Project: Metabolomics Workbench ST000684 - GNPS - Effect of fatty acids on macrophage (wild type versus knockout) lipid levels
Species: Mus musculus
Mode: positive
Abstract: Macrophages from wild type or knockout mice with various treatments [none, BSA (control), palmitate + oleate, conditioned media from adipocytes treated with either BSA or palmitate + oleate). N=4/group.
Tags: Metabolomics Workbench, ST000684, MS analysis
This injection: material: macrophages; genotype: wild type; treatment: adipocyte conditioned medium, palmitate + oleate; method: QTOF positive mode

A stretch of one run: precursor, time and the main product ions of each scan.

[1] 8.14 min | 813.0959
strong (>30%): 184.073 628.539
medium (5-30%): 627.539 633.638 651.644 651.671 795.716
weak (<5%): 342.304 632.645 650.642

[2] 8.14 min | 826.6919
strong (>30%): 815.701 816.705
medium (5-30%): 184.073 654.616 685.618 778.609 779.615
weak (<5%): 808.700

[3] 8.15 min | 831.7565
strong (>30%): 831.753
medium (5-30%): 184.073 669.659
weak (<5%): 650.644 651.648 668.658 813.737

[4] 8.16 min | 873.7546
strong (>30%): 815.701
medium (5-30%): 184.073 873.753

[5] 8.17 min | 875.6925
strong (>30%): 817.708
medium (5-30%): 184.073 816.591 816.698 837.682
weak (<5%): 845.663 846.167

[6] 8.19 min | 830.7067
strong (>30%): 830.714
medium (5-30%): 184.072 650.647 668.656 787.566
weak (<5%): 185.074 197.081 632.633 689.582 772.615 812.696 821.707 822.703

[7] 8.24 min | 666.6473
strong (>30%): 551.504
medium (5-30%): 631.557 648.632 649.572

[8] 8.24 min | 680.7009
strong (>30%): 607.389 663.454
medium (5-30%): 439.204 495.265 551.331 565.519
weak (<5%): 664.456

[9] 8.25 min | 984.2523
strong (>30%): 984.262
medium (5-30%): 341.016 355.072 357.070 371.101 372.105 373.104 445.127 447.121
weak (<5%): 281.045 356.062 429.101 430.087 431.105 446.113 446.132 521.131 594.636

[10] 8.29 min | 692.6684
strong (>30%): 414.269 577.518 692.665
medium (5-30%): 301.142 302.143 314.276 413.265 418.333 657.572 675.500 675.583
weak (<5%): 59.063 313.272 315.284 417.334 419.343 551.500

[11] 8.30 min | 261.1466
strong (>30%): 98.977
medium (5-30%): 71.950 99.976 99.982 140.001 140.961 141.005 141.037 158.996 159.031 159.999 160.028 200.927
weak (<5%): 226.171

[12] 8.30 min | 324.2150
strong (>30%): 149.025 279.160 324.215
medium (5-30%): 139.012 222.128 223.100 223.141 289.148 289.170
weak (<5%): 86.101 95.087 138.027 181.059 181.109 205.088 223.114 265.210 279.090
